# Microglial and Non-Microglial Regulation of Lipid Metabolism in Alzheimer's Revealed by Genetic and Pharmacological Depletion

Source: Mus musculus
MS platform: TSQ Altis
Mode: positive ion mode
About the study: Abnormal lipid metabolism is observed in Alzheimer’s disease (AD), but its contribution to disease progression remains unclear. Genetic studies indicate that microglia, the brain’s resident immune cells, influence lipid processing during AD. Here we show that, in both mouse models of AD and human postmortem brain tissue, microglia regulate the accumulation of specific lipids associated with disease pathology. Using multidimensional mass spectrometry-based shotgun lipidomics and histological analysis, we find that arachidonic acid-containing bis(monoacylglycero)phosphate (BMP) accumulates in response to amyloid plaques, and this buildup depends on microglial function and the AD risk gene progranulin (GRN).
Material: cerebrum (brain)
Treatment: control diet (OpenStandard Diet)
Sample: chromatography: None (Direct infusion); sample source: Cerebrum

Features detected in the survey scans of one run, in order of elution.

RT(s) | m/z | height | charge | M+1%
21 | 637.9 | 1.2e5 | - | -
58 | 862.2 | 1.3e5 | - | -
303 | 666.1 | 1.4e5 | - | -
303 | 933.1 | 1.3e5 | - | -
311 | 874.1 | 1.3e5 | - | -
315 | 968.2 | 1.3e5 | - | -
318 | 979.1 | 1.3e5 | - | -
319 | 706.1 | 1.3e5 | - | -
321 | 903.1 | 1.3e5 | - | -
322 | 610.1 | 9.4e4 | - | -
333 | 935.0 | 1.2e5 | - | -
361 | 877.1 | 9.6e4 | - | -
